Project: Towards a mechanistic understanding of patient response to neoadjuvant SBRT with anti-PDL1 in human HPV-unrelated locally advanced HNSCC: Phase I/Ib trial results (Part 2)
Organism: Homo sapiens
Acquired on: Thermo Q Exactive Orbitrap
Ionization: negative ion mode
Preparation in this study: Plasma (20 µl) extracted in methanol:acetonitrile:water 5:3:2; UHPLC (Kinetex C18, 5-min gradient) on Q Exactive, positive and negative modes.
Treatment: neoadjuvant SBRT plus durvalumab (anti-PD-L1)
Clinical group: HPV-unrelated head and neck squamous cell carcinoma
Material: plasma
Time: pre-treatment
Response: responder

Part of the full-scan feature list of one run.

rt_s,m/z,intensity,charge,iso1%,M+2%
223,229.084,6.2e4,-,-,-
223,190.072,5.7e4,-,-,-
223,165.077,5.2e4,-,-,-
223,222.078,4.9e4,-,-,-
223,216.088,4.9e4,-,-,-
223,266.116,4.6e4,-,-,-
223,241.047,4.3e4,-,-,-
223,201.077,3.8e4,-,-,-
223,278.116,3.3e4,-,-,-
223,122.054,3.1e4,-,-,-
223,291.111,3.1e4,-,-,-
223,214.109,2.8e4,-,-,-
223,214.092,2.7e4,-,-,-
223,291.075,2.7e4,-,-,-
223,380.714,2.6e4,-,-,-
223,186.053,2.5e4,-,-,-
223,166.025,2.5e4,-,-,-
223,255.100,2.4e4,-,-,-
223,567.535,1.8e5,1,43,-
223,319.241,6.2e4,-,-,-
223,445.371,4.7e4,-,-,-
223,172.070,3.4e4,-,-,-
224,329.270,2.0e5,1,25,-
226,636.261,3.0e4,-,-,-
226,102.955,1.9e5,-,-,-
226,747.566,1.8e5,1,44,-
226,88.003,1.7e5,-,-,-
226,519.390,1.6e5,1,34,-
226,830.592,1.6e5,1,47,22
226,826.561,1.6e5,1,56,-
226,804.576,1.5e5,1,43,-
226,868.607,1.3e5,1,51,-
226,554.302,1.1e5,-,-,-
226,864.576,9.9e4,1,45,-
226,854.592,8.1e4,1,53,30
226,828.575,7.8e4,1,47,-
226,309.280,7.1e4,-,-,-
226,351.203,6.9e4,-,-,-
226,866.591,6.6e4,1,50,-
226,116.034,6.3e4,-,-,-
226,646.334,6.1e4,-,-,-
226,850.560,5.5e4,1,37,-
226,452.278,5.2e4,-,-,-
226,750.545,5.0e4,-,-,-
226,552.331,4.8e4,-,-,-
226,789.613,4.7e4,-,-,-
226,852.574,4.6e4,-,-,-
226,869.674,4.5e4,-,-,-
226,478.294,4.1e4,-,-,-
226,351.252,4.1e4,-,-,-
226,538.315,3.8e4,-,-,-
226,766.539,3.5e4,-,-,-
226,504.308,3.5e4,-,-,-
226,733.550,3.4e4,-,-,-
226,102.018,3.2e4,-,-,-
226,855.660,3.1e4,-,-,-
226,305.197,3.1e4,-,-,-
226,480.310,3.0e4,-,-,-
226,748.528,2.9e4,-,-,-
226,602.347,2.8e4,-,-,-
226,130.956,2.5e4,-,-,-
226,861.549,2.5e4,-,-,-
226,722.513,2.3e4,-,-,-
226,144.922,2.1e5,-,-,-
226,72.992,1.9e5,-,-,-
226,159.938,1.7e5,-,-,-
226,135.066,1.7e5,-,-,-
226,343.995,1.5e5,-,-,-
226,115.002,1.5e5,-,-,-
226,234.975,1.5e5,-,-,-
226,154.946,1.4e5,-,-,-
226,142.974,1.2e5,-,-,-
226,208.934,1.1e5,-,-,-
226,79.029,1.1e5,-,-,-
226,134.046,1.0e5,-,-,-
226,137.034,8.9e4,-,-,-
226,103.039,8.4e4,-,-,-
226,235.973,8.4e4,-,-,-
226,871.691,8.3e4,1,53,-
226,201.112,7.9e4,-,-,-
226,295.807,7.8e4,-,-,-
226,156.943,7.7e4,-,-,-
226,288.778,7.6e4,-,-,-
226,132.867,6.8e4,-,-,-
226,885.550,6.7e4,1,45,27
226,135.970,6.3e4,-,-,-
226,554.346,6.3e4,-,-,-
226,84.008,6.2e4,-,-,-
226,759.566,6.2e4,1,51,-
226,134.864,5.9e4,-,-,-
226,857.675,5.5e4,1,58,-
226,582.378,5.3e4,-,-,-
226,187.061,4.6e4,-,-,-
226,365.218,4.6e4,-,-,-
226,275.055,4.4e4,-,-,-
226,476.278,4.4e4,-,-,-
226,135.019,4.2e4,-,-,-
226,92.927,4.1e4,-,-,-
226,137.023,3.9e4,-,-,-
226,232.924,3.8e4,-,-,-
226,568.362,3.7e4,-,-,-
226,201.077,3.6e4,-,-,-
226,843.659,3.6e4,-,-,-
226,179.056,3.5e4,-,-,-
226,775.597,3.2e4,-,-,-
226,130.943,3.2e4,-,-,-
226,215.092,3.1e4,-,-,-
226,219.087,2.9e4,-,-,-
226,838.560,2.7e4,-,-,-
226,94.924,2.5e4,-,-,-
226,845.672,2.4e4,-,-,-
226,742.539,2.4e4,-,-,-
226,817.640,2.3e4,-,-,-
226,787.597,2.2e4,-,-,-
226,138.018,2.2e4,-,-,-
226,174.886,2.2e4,-,-,-
226,151.039,2.2e4,-,-,-
226,231.087,2.0e4,-,-,-
226,719.535,1.8e4,-,-,-
227,163.061,1.8e5,-,-,-
227,188.971,1.7e5,-,-,-
227,108.055,1.7e5,-,-,-
227,161.082,1.6e5,-,-,-
227,96.055,1.5e5,-,-,-
227,138.066,1.5e5,-,-,-
227,100.003,1.5e5,-,-,-
227,148.062,1.4e5,-,-,-
227,162.077,1.4e5,-,-,-
227,160.934,1.3e5,-,-,-
227,201.025,1.2e5,-,-,-
227,213.089,1.1e5,-,-,-
227,160.910,1.1e5,-,-,-
227,192.911,1.1e5,-,-,-
227,200.093,1.0e5,-,-,-
227,211.921,1.0e5,-,-,-
227,177.077,1.0e5,-,-,-
227,175.062,9.9e4,-,-,-
227,210.930,9.7e4,-,-,-
227,165.018,9.2e4,-,-,-
227,174.078,9.0e4,-,-,-
227,215.104,8.8e4,-,-,-
227,188.093,8.6e4,-,-,-
227,165.077,8.4e4,-,-,-
227,149.082,8.3e4,-,-,-
227,133.039,8.2e4,-,-,-
227,125.899,8.2e4,-,-,-
227,253.809,7.9e4,-,-,-
227,189.077,7.7e4,-,-,-
227,99.924,7.3e4,-,-,-
227,131.070,6.9e4,-,-,-
227,119.060,6.9e4,-,-,-
227,201.089,6.9e4,-,-,-
227,160.062,6.7e4,-,-,-
227,202.073,6.2e4,-,-,-
227,94.040,6.0e4,-,-,-
227,137.082,5.9e4,-,-,-
227,203.092,5.9e4,-,-,-
227,240.100,5.7e4,-,-,-
227,190.073,5.6e4,-,-,-
227,227.105,5.5e4,-,-,-
227,215.128,5.4e4,-,-,-
227,216.089,5.1e4,-,-,-
227,187.073,4.7e4,-,-,-
227,266.116,4.6e4,-,-,-
227,248.973,4.3e4,-,-,-
227,176.093,3.8e4,-,-,-
227,299.803,3.8e4,-,-,-
227,164.082,3.7e4,-,-,-
227,175.098,3.7e4,-,-,-
227,205.072,3.7e4,-,-,-
227,745.550,3.3e4,-,-,-
227,241.120,3.2e4,-,-,-
227,199.073,3.2e4,-,-,-
227,281.249,3.2e4,-,-,-
227,174.066,3.1e4,-,-,-
227,218.104,3.1e4,-,-,-
227,230.104,3.0e4,-,-,-
227,152.082,2.8e4,-,-,-
227,192.088,2.7e4,-,-,-
227,229.084,2.7e4,-,-,-
227,199.097,2.6e4,-,-,-
227,788.545,2.3e4,-,-,-
227,257.139,2.3e4,-,-,-
227,243.123,2.1e4,-,-,-
227,231.937,2.1e4,-,-,-
227,229.108,1.9e4,-,-,-
227,221.067,1.8e4,-,-,-
227,245.139,1.8e4,-,-,-
227,171.067,2.0e5,-,-,-
227,186.078,1.6e5,-,-,-
227,146.071,1.5e5,-,-,-
227,144.056,1.3e5,1,17,-
227,215.009,1.2e5,-,-,-
227,172.062,1.0e5,-,-,-
227,171.102,9.9e4,-,-,-
227,131.035,9.0e4,-,-,-
227,174.953,9.0e4,-,-,-
227,198.078,8.4e4,-,-,-
227,241.144,8.1e4,-,-,-
227,225.089,7.8e4,-,-,-
227,183.067,5.2e4,-,-,-
227,132.899,5.1e4,-,-,-
227,239.105,5.1e4,-,-,-
227,237.089,4.8e4,-,-,-
227,240.160,4.8e4,-,-,-
227,191.093,4.3e4,-,-,-
227,156.056,4.2e4,-,-,-
227,122.071,3.6e4,-,-,-
227,171.019,3.4e4,-,-,-
227,211.073,2.9e4,-,-,-
227,88.039,2.6e4,-,-,-
227,157.051,2.1e5,-,-,-
227,150.066,2.0e5,-,-,-
227,134.071,1.8e5,-,-,-
227,242.176,1.4e5,1,14,-
227,81.044,1.1e5,-,-,-
227,243.160,9.5e4,-,-,-
227,162.066,8.9e4,-,-,-
227,149.046,7.3e4,-,-,-
227,80.024,6.5e4,-,-,-
227,540.331,6.2e4,-,-,-
227,161.046,6.1e4,-,-,-
227,185.082,6.1e4,-,-,-
227,212.093,5.9e4,-,-,-
227,139.050,5.8e4,-,-,-
227,184.062,5.3e4,-,-,-
227,140.045,5.2e4,-,-,-
227,166.061,5.2e4,-,-,-
227,152.045,5.1e4,-,-,-
227,158.071,4.3e4,-,-,-
227,151.061,4.2e4,-,-,-
227,111.055,4.2e4,-,-,-
227,214.109,3.8e4,-,-,-
227,180.077,3.7e4,-,-,-
227,137.071,3.3e4,-,-,-
227,93.044,3.2e4,-,-,-
227,227.201,3.1e4,-,-,-
227,192.077,2.8e4,-,-,-
227,145.031,2.8e4,-,-,-
227,189.112,2.4e4,-,-,-
227,309.171,1.8e4,-,-,-
228,283.191,1.2e5,-,-,-
228,174.040,6.6e4,-,-,-
228,159.102,4.6e4,-,-,-
228,180.940,4.1e4,-,-,-
228,130.086,3.8e4,-,-,-
228,158.891,3.7e4,-,-,-
228,285.207,3.6e4,-,-,-
228,185.117,3.3e4,-,-,-
228,293.176,3.2e4,-,-,-
228,199.133,2.7e4,-,-,-
228,259.155,2.0e4,-,-,-
228,359.171,1.4e4,-,-,-
228,282.207,8.9e4,-,-,-
228,231.123,5.6e4,-,-,-
228,145.086,3.6e4,-,-,-
228,526.315,3.2e4,-,-,-
228,160.976,2.9e4,-,-,-
228,112.936,2.7e4,-,-,-
228,348.997,2.6e4,-,-,-
228,125.899,2.4e4,-,-,-
228,156.000,2.3e4,-,-,-
229,221.121,1.1e5,-,-,-
229,73.028,1.1e5,-,-,-
229,187.133,9.9e4,-,-,-
229,347.003,9.1e4,-,-,-
229,173.117,8.5e4,-,-,-
229,256.236,5.4e4,-,-,-
229,201.149,4.4e4,-,-,-
229,285.989,4.4e4,-,-,-
229,217.144,3.7e4,-,-,-
229,142.980,3.3e4,-,-,-
229,123.968,3.2e4,-,-,-
229,174.991,3.2e4,-,-,-
229,116.070,3.1e4,-,-,-
229,246.939,2.9e4,-,-,-
229,245.175,2.8e4,-,-,-
229,229.180,2.6e4,-,-,-
229,290.903,2.6e4,-,-,-
229,313.238,2.4e4,-,-,-
229,161.889,2.2e4,-,-,-
229,136.990,2.2e4,-,-,-
229,118.941,2.2e4,-,-,-
229,301.202,2.1e4,-,-,-
229,299.958,2.0e4,-,-,-
229,287.186,1.8e4,-,-,-
229,401.291,1.7e4,-,-,-
229,213.185,1.6e4,-,-,-
229,176.948,1.7e5,-,-,-
229,76.968,1.5e5,-,-,-
229,236.916,1.2e5,-,-,-
229,299.099,9.4e4,-,-,-
229,196.885,5.3e4,-,-,-
229,156.996,4.6e4,-,-,-
229,204.903,4.4e4,-,-,-
229,376.226,4.3e4,-,-,-
229,164.888,3.9e4,-,-,-
229,307.958,3.8e4,-,-,-
229,215.165,3.0e4,-,-,-
229,162.888,2.7e4,-,-,-
229,240.076,2.7e4,-,-,-
229,270.812,2.2e4,-,-,-
229,203.128,2.2e4,-,-,-
229,172.997,2.1e4,-,-,-
229,200.903,2.0e4,-,-,-
229,144.044,1.9e4,-,-,-
229,241.217,1.8e4,-,-,-
229,227.165,1.8e4,-,-,-
229,163.889,1.7e4,-,-,-
229,237.915,1.7e4,-,-,-
229,97.974,1.5e4,-,-,-
229,132.981,1.5e4,-,-,-
229,580.326,7.3e4,1,32,-
229,306.960,4.5e4,-,-,-
229,231.160,4.4e4,-,-,-
229,203.904,2.1e4,-,-,-
229,171.047,2.0e4,-,-,-
229,177.948,1.9e4,-,-,-
229,292.900,1.8e4,-,-,-
229,253.217,1.8e4,-,-,-
229,166.890,1.7e4,-,-,-
229,202.949,1.6e4,-,-,-
229,219.087,1.2e4,-,-,-
230,238.911,9.2e4,-,-,-
230,271.228,5.0e4,-,-,-
230,202.902,2.9e4,-,-,-
230,243.196,2.6e4,-,-,-
230,287.223,2.6e4,-,-,-
230,346.056,2.3e4,-,-,-
230,93.000,2.2e4,-,-,-
230,269.212,1.9e4,-,-,-
230,604.362,1.9e4,-,-,-
230,818.554,1.8e4,-,-,-
230,294.812,1.8e4,-,-,-
230,239.911,1.7e4,-,-,-
230,257.212,1.5e4,-,-,-
230,763.560,1.4e4,-,-,-
230,178.944,9.3e4,-,-,-
230,171.138,8.5e4,-,-,-
230,593.478,5.3e4,1,32,-
230,242.872,4.1e4,-,-,-
230,201.904,3.4e4,-,-,-
230,354.852,2.8e4,-,-,-
230,273.207,2.1e4,-,-,-
230,259.191,2.0e4,-,-,-
230,206.905,1.8e4,-,-,-
230,590.346,1.7e4,-,-,-
230,356.847,1.6e4,-,-,-
230,556.325,1.0e4,-,-,-
231,199.896,8.5e4,-,-,-
231,277.874,5.7e4,-,-,-
231,239.871,4.3e4,-,-,-
231,240.907,3.1e4,-,-,-
231,158.992,2.3e4,-,-,-
231,99.970,1.6e4,-,-,-
231,380.257,1.4e4,-,-,-
231,567.462,1.2e4,-,-,-
231,378.241,1.2e5,-,-,-
231,240.870,1.1e5,-,-,-
231,238.870,7.6e4,-,-,-
231,237.871,7.5e4,-,-,-
231,278.870,6.3e4,-,-,-
231,66.010,1.3e4,-,-,-
231,606.341,1.2e4,-,-,-
231,260.818,1.2e4,-,-,-
231,118.997,1.2e4,-,-,-
231,203.056,1.1e4,-,-,-
231,234.872,6.2e4,-,-,-
231,146.023,3.8e4,-,-,-
231,185.154,2.3e4,-,-,-
232,200.892,1.7e5,-,-,-
232,133.013,4.1e4,-,-,-
232,241.074,2.9e4,-,-,-
232,299.044,2.6e4,-,-,-
232,201.892,2.4e4,-,-,-
232,112.003,1.3e4,-,-,-
232,174.933,1.3e4,-,-,-
232,152.885,1.2e4,-,-,-
232,85.028,5.4e4,-,-,-
232,147.029,5.4e4,-,-,-
232,161.099,4.0e4,-,-,-
232,136.897,3.6e4,-,-,-
232,379.245,2.4e4,-,-,-
232,118.898,2.3e4,-,-,-
232,104.006,2.2e4,-,-,-
232,262.818,1.5e4,-,-,-
232,122.071,1.4e4,-,-,-
232,84.020,1.3e4,-,-,-
232,161.008,1.1e4,-,-,-
232,157.061,1.0e4,-,-,-
233,143.914,3.0e4,-,-,-
233,98.965,1.5e4,-,-,-
233,66.010,1.5e4,-,-,-
234,116.933,1.6e5,-,-,-
234,138.889,6.6e4,-,-,-
234,129.018,6.3e4,-,-,-
234,236.870,4.3e4,-,-,-
234,196.894,3.9e4,-,-,-
234,595.494,2.8e4,-,-,-
234,202.928,2.8e4,-,-,-
